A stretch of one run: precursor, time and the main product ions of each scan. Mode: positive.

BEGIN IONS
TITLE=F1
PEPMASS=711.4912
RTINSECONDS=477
95.0846 5
109.0999 3
123.1159 3
184.0727 4
239.2332 6
245.2262 2
263.2321 5
306.2781 5
313.2690 5
337.2680 3
365.0972 5
367.2408 75
368.2442 18
575.4949 100
576.4981 6
707.5014 2
708.4968 20
709.4478 4
709.5005 7
END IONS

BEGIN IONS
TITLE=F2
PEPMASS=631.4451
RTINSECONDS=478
184.0733 1
277.2136 1
317.2058 3
318.2069 1
319.2198 2
335.2173 9
336.2169 2
337.2311 9
338.2351 1
351.2087 1
353.2251 1
613.4289 1
628.4079 1
629.4301 9
631.4454 100
END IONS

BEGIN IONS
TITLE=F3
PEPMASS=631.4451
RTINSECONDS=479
317.2063 3
318.2083 1
319.2202 2
335.2150 14
336.2178 2
337.2314 6
338.2341 1
351.2090 1
353.2272 1
368.3470 1
613.4356 1
629.4285 10
631.4457 100
END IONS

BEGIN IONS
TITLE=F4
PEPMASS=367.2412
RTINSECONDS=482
185.0401 13
193.1178 7
203.0483 49
204.0531 7
309.2775 15
311.2909 100
312.2932 8
365.1000 25
367.2393 9
END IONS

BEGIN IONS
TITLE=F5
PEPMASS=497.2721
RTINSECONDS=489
89.0569 2
104.1054 2
133.0816 1
140.0673 4
184.0710 8
253.0487 2
308.1117 2
309.1089 2
364.1666 2
365.1733 4
385.1490 2
441.1629 1
441.2129 20
442.2130 9
494.3395 4
494.5572 23
495.2731 3
495.3197 6
495.5628 13
497.2726 100
END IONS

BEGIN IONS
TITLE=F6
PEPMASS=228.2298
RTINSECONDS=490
69.0692 12
70.0645 25
83.0849 8
84.0790 32
85.1001 6
98.0941 6
112.1100 5
210.2197 25
228.2298 100
END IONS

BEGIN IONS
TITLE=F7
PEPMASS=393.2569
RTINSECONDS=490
81.0695 6
86.0955 100
87.0995 5
89.0585 2
93.0694 3
95.0847 12
107.0842 3
109.1007 5
121.0996 2
123.1151 4
132.1007 88
133.1018 11
135.1148 3
147.1125 3
149.1307 2
161.1312 3
175.1474 2
245.2262 3
263.2355 5
337.3051 3
348.3195 2
393.2561 23
END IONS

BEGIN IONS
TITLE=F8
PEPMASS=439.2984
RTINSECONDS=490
95.0838 1
97.0629 1
109.0987 1
121.0983 1
123.1168 1
145.0842 1
155.0660 7
156.0695 1
156.1404 1
159.0913 1
188.0699 4
211.2043 1
229.2149 2
247.2253 1
280.2628 1
285.2393 19
286.2420 4
287.2515 1
298.2724 1
307.2233 1
437.2798 1
439.2979 100
END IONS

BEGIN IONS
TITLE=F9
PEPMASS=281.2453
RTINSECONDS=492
69.0703 35
81.0694 79
83.0849 66
91.0533 51
93.0691 49
95.0848 100
97.0641 32
97.1004 52
105.0688 58
107.0852 49
109.1008 96
111.1160 34
119.0841 59
121.0991 49
133.0994 77
135.1147 39
137.1308 24
147.1162 58
149.1328 33
161.1321 38
175.1480 25
245.2240 35
END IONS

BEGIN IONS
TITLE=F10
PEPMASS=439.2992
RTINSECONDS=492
85.0995 1
107.0841 1
137.0963 1
145.0838 2
146.0592 4
147.1129 1
155.0679 3
159.0913 6
160.0756 1
188.0688 15
214.2556 2
250.2491 1
280.2612 2
285.2373 3
286.2457 1
295.2243 1
298.2743 2
306.2746 1
337.2081 1
339.2187 3
437.2191 1
439.3002 100
END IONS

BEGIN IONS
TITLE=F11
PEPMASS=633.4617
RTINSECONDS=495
184.0712 2
211.0915 2
317.2057 2
318.2071 1
319.2186 8
320.2234 1
321.2353 1
335.2155 10
336.2199 2
337.2304 19
338.2334 2
339.1718 3
353.2238 1
379.2740 1
613.4352 4
614.4390 1
630.4315 8
631.4459 44
633.4604 100
END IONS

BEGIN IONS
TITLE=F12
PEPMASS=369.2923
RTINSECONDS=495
310.2834 1
311.2907 18
312.2944 5
369.2928 100
END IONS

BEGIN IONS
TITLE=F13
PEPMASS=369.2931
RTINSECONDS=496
309.2762 4
311.2905 23
312.2920 7
369.2929 100
END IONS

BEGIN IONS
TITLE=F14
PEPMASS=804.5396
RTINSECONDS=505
86.0949 5
146.9794 32
164.9900 2
184.0707 100
185.0727 4
465.2275 2
599.4952 10
600.4985 3
621.4749 24
622.4806 9
623.4755 3
745.4669 23
746.4681 10
747.4730 2
804.5396 37
END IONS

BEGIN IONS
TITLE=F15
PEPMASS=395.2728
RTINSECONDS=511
95.0863 2
99.0793 2
109.1001 1
116.9745 1
117.0903 1
145.0159 1
157.0137 1
173.0086 2
173.1151 9
174.9884 4
176.9861 2
185.0066 1
189.0043 3
190.9965 2
195.0961 2
201.1825 2
257.2086 14
258.2118 2
285.2370 2
337.3026 1
393.2953 2
395.2732 100
END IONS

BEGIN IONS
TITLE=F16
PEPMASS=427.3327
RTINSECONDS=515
109.0991 2
120.0792 19
121.0823 1
149.0553 3
166.0836 7
425.3328 2
427.3329 100
END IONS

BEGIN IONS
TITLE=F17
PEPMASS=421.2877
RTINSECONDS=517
85.1003 1
95.0859 2
123.0421 12
137.0591 1
140.0674 4
173.1126 2
184.0718 1
283.2275 3
365.1014 2
418.3260 1
421.2878 100
END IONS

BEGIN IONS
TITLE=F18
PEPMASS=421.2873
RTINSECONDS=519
123.0421 10
173.1140 4
203.0520 3
283.2274 8
419.3013 7
421.2883 100
END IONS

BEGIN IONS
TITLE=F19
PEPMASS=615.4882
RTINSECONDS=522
93.0683 5
95.0840 7
123.1146 5
133.0984 4
135.1150 4
147.1168 7
149.1291 6
161.1325 4
175.1455 7
189.1627 5
261.2158 9
319.2190 12
335.2141 10
337.2714 5
523.4464 14
524.4454 5
541.4521 4
597.4454 31
598.4465 11
612.4224 22
613.4320 30
615.4833 100
END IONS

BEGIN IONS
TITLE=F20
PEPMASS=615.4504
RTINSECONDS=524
95.0851 2
109.0982 2
133.1013 2
135.1140 2
147.1159 3
173.1292 2
317.2042 4
319.2193 15
320.2290 4
333.2018 4
335.2133 9
335.2542 2
337.2310 5
337.2643 3
523.4470 3
595.4200 3
597.4386 52
598.4435 21
599.4450 5
612.4216 7
613.4342 61
615.4502 100
END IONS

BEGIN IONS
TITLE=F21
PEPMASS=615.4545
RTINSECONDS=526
93.0668 2
95.0833 3
121.1006 2
147.1118 3
173.1279 2
191.1770 2
259.2043 2
319.2159 4
335.2139 10
336.2245 2
337.2306 100
338.2329 15
339.2333 3
523.4421 3
597.4384 10
598.4492 4
612.4261 6
613.4336 33
615.4502 26
END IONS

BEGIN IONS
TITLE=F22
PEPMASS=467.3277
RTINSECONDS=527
109.0995 2
155.0651 6
184.0704 5
313.2669 5
314.2679 6
464.5052 4
465.3142 4
465.5143 3
467.3260 100
END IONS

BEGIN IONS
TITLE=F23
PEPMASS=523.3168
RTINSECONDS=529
95.0848 2
104.1051 5
137.0550 2
159.0621 5
181.0451 4
184.0697 20
265.2480 4
308.3220 2
365.2599 11
366.2650 4
381.2956 12
382.2992 3
403.2764 10
404.2715 4
441.3469 2
463.2958 77
464.3000 26
465.2964 4
520.2989 2
520.3619 4
521.3713 8
523.3146 100
END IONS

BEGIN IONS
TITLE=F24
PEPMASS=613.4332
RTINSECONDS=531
89.0569 4
133.0847 5
279.2247 2
317.2038 16
318.2039 4
319.2178 8
320.2209 3
333.1993 8
334.2011 2
335.2139 97
336.2180 20
337.2289 21
338.2343 4
478.3246 2
593.4127 2
595.4678 2
597.4415 2
611.4154 9
613.4339 100
END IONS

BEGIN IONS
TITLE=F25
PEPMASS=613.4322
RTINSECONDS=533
317.2031 3
319.2209 3
333.1967 3
335.2136 100
336.2170 18
337.2264 4
611.4185 2
613.4332 39
END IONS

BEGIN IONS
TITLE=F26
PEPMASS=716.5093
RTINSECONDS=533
95.0839 2
109.0994 3
123.1141 3
137.1301 2
184.0702 25
239.2325 4
263.2324 4
306.2747 6
313.2686 2
337.2706 3
575.4951 100
576.4968 38
577.4986 8
END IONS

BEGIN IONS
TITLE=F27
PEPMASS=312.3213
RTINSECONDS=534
88.0738 5
93.0693 3
102.0905 4
116.1040 2
142.1205 2
256.2595 100
257.2633 14
310.3018 6
310.3410 7
312.3202 88
END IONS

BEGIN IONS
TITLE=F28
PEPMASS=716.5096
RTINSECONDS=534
95.0838 3
109.0979 3
123.1144 3
149.1292 2
184.0704 29
239.2331 5
263.2322 6
306.2750 5
313.2691 2
337.2699 3
575.4932 100
576.4984 45
577.5007 7
714.5259 3
END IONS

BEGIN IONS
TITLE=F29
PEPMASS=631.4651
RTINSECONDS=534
85.1032 1
133.0827 1
177.1095 1
184.0715 1
299.2168 1
321.2351 1
335.1772 1
335.2149 2
339.2410 1
349.1957 1
628.4147 1
629.3309 1
629.4238 7
631.4629 100
END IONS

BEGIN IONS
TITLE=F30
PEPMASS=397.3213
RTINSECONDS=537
86.0963 5
184.0714 7
339.3222 14
379.3064 4
397.3224 100
END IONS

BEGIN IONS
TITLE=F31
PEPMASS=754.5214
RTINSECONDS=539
86.0946 2
146.9792 12
184.0701 100
185.0730 4
549.4777 4
571.4582 7
572.4601 3
695.4494 7
696.4503 3
754.5221 11
END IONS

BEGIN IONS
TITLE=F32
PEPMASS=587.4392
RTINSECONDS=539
89.0571 1
95.0854 1
121.0999 1
133.0985 1
147.1122 1
163.1463 1
175.1420 1
184.0707 1
233.2208 1
243.2057 1
261.2159 3
279.2295 1
282.2777 1
291.1917 1
293.2007 1
306.2022 1
313.2682 2
335.2534 2
478.3240 1
571.4700 2
585.3828 2
587.4385 100
END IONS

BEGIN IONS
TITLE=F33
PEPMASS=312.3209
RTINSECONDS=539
88.0744 13
310.3050 90
312.3203 100
END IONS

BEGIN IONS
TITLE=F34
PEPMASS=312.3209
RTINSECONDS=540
72.0805 2
88.0748 5
310.3052 100
312.3203 31
END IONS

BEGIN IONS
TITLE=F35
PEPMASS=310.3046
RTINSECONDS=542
88.0738 3
116.1057 4
308.2898 3
310.3057 100
END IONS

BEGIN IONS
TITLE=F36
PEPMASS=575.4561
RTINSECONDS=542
81.0688 16
95.0833 26
107.0840 19
109.0993 26
121.0999 36
123.1152 16
125.0944 21
133.0993 27
135.1149 23
137.0938 32
145.1005 15
147.1159 17
149.1295 24
151.1096 25
161.1298 19
165.1261 23
179.1397 19
249.2158 21
263.2312 30
277.2103 100
278.2142 18
295.2224 55
END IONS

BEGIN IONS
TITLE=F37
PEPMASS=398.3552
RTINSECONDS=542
86.0951 100
95.0826 19
132.0982 70
133.0982 12
329.1990 14
339.2123 13
339.3191 44
340.3262 13
END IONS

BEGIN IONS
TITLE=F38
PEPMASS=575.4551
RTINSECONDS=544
95.0837 22
97.1001 12
107.0839 13
109.0986 17
111.0785 13
121.0982 15
123.1149 18
125.0946 15
133.0979 16
135.1149 16
147.1142 22
149.1301 19
151.1098 15
161.1287 18
165.1245 22
195.1347 11
249.2160 12
259.2010 13
263.2323 34
277.2110 100
278.2156 21
295.2217 46
END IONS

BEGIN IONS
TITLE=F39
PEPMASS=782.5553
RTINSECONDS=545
86.0951 2
146.9794 11
184.0704 100
185.0733 6
575.4940 4
597.4747 8
598.4779 3
721.4653 8
722.4686 4
780.5372 14
782.5538 10
END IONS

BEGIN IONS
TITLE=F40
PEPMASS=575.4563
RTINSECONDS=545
81.0684 20
95.0842 22
97.0989 11
107.0837 11
109.0996 14
111.0791 14
119.0837 10
121.0995 13
123.1146 15
125.0938 11
133.0988 19
147.1143 20
149.1287 17
151.1098 11
161.1294 14
165.1247 18
249.2161 18
263.2327 29
277.2116 100
278.2135 13
295.2212 44
296.2245 10
END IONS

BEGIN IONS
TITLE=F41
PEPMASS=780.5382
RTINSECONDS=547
86.0952 7
146.9794 58
164.9895 4
184.0704 100
185.0740 6
465.2299 3
575.4938 23
576.4963 9
597.4752 46
598.4784 20
599.4816 4
721.4656 47
722.4695 22
723.4713 5
780.5383 71
END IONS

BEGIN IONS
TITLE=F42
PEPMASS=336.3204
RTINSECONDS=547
72.0805 5
98.0582 23
126.0923 2
140.1041 9
154.1162 2
168.1352 6
182.1518 4
196.1648 3
210.1841 2
224.2031 2
252.2300 2
336.3203 100
END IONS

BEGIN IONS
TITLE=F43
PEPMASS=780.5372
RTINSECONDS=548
86.0950 5
146.9794 38
164.9896 3
184.0702 100
185.0733 6
575.4935 14
576.4960 6
597.4742 27
598.4784 12
599.4831 2
721.4656 28
722.4688 12
723.4722 3
780.5378 42
END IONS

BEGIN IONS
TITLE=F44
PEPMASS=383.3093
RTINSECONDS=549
106.0622 71
109.0984 65
381.3201 89
383.3146 100
END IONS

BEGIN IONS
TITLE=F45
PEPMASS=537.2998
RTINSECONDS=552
137.0561 4
265.2716 4
280.2603 5
282.2724 5
447.3049 5
535.2718 10
535.3494 11
537.2988 100
END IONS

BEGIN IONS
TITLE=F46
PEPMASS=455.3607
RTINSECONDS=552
452.5097 28
453.5120 14
455.3610 100
END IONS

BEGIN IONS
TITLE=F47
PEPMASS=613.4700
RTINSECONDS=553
95.0831 13
109.0986 19
121.0989 11
123.1156 12
133.0981 12
135.1133 13
147.1125 16
149.1300 18
161.1302 11
173.1297 11
187.1440 12
259.2016 23
261.2172 21
317.2029 13
335.2130 40
335.2509 46
336.2534 11
337.2638 14
595.4609 14
596.4620 12
611.4122 13
613.4691 100
END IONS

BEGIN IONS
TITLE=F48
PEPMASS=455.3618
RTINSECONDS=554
85.1020 2
109.0993 5
239.2321 2
355.2762 9
356.2756 3
452.5089 36
453.5115 20
455.3604 100
END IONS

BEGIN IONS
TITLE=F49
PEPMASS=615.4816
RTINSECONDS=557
81.0704 6
95.0840 6
109.1005 6
137.1301 7
177.1112 7
184.0717 7
213.1434 6
235.1256 15
261.2182 6
273.2493 6
303.2253 13
317.2041 8
333.1943 8
335.2118 100
336.2176 13
337.2218 10
517.3795 6
523.4381 10
524.4476 7
597.4758 15
598.4791 8
613.4287 16
END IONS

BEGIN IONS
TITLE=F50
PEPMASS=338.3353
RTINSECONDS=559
69.0687 44
81.0685 42
83.0845 100
95.0838 73
97.0626 50
97.0992 88
100.0732 62
107.0827 50
109.0991 63
111.0780 55
111.1144 42
114.0895 73
121.0993 85
125.0935 41
128.1039 53
135.1135 83
139.1094 49
149.1296 60
163.1455 38
303.2997 31
321.3092 38
338.3351 91
END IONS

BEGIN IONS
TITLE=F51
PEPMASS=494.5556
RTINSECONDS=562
85.1007 2
184.0710 6
306.1302 1
362.1902 3
363.1915 2
494.5574 100
END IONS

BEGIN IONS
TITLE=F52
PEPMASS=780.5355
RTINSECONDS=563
86.0950 3
146.9788 20
184.0697 100
185.0732 6
575.4922 8
576.4952 3
597.4730 15
598.4769 6
721.4622 16
722.4674 7
778.5237 6
780.5354 26
END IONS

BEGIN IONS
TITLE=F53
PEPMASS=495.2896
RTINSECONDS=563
184.0706 7
493.3932 2
495.2903 100
END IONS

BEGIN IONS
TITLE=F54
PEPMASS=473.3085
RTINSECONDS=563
249.0621 12
250.0730 2
305.1241 51
306.1294 7
361.1432 4
361.1856 100
362.1873 22
363.1984 2
417.2471 17
418.2469 7
473.3075 3
END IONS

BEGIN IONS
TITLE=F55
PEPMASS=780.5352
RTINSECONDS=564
86.0950 5
146.9790 33
164.9896 3
184.0697 100
185.0729 5
575.4915 11
576.4949 5
597.4728 24
598.4766 10
721.4630 23
722.4664 11
723.4698 3
777.5548 3
778.5270 4
780.5358 35
END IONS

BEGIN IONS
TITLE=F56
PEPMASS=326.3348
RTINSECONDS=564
74.0585 4
284.2885 25
285.2910 5
326.3354 100
END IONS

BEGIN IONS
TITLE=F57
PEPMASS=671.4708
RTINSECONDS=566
184.0700 100
185.0711 3
264.2609 3
335.2134 7
391.2391 4
669.4586 4
671.4714 99
END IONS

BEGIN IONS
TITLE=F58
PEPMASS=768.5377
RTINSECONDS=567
95.0835 2
109.0984 2
119.0832 3
133.0994 2
146.9789 2
184.0700 44
185.0730 2
203.1760 6
267.2628 3
330.2720 7
341.2991 29
342.3022 8
361.2661 3
395.3088 2
625.5055 3
627.5229 100
628.5259 46
629.5308 10
765.5001 4
766.0079 4
766.5090 3
END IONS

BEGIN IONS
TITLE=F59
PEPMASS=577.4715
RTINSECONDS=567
81.0699 17
95.0837 18
109.0988 11
111.0770 13
121.0982 23
133.0970 17
135.1150 26
139.1079 12
147.1142 15
149.1307 26
151.1124 15
153.1236 12
165.1255 16
184.0699 14
259.1981 12
265.2460 25
266.2532 11
277.2110 100
278.2136 19
295.2213 79
296.2263 12
575.3978 21
END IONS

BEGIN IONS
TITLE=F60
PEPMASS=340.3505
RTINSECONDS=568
88.0751 3
102.0893 3
284.2897 85
285.2928 12
340.3513 100
END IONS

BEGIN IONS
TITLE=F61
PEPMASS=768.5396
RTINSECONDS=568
95.0839 2
119.0828 2
133.0984 2
184.0698 15
203.1754 7
267.2641 4
269.2207 2
330.2732 6
341.2986 32
342.3029 8
361.2664 3
627.5225 100
628.5261 50
629.5284 10
END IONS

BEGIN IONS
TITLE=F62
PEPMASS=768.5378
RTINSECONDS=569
95.0834 3
109.0991 2
119.0831 3
133.0989 3
184.0699 9
203.1754 7
267.2630 4
330.2719 6
341.2986 33
342.3016 8
361.2669 3
395.3085 2
627.5223 100
628.5255 48
629.5280 9
END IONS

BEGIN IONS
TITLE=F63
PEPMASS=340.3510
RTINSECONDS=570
126.0338 7
184.0717 9
283.2558 6
284.2888 51
285.2995 10
338.3365 26
340.3500 100
END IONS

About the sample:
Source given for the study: food metagenome
MS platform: maXis
Preparation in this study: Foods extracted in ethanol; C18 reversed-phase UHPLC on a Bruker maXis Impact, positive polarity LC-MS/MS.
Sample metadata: material: food; method: C18 RP-UHPLC, positive mode, maXis Impact; dose: 1x dilution; extract: ethanol
Title: FOOD Project - Plate 1
Tags: Global FoodOmics, plate_1, simple and complex
Accession: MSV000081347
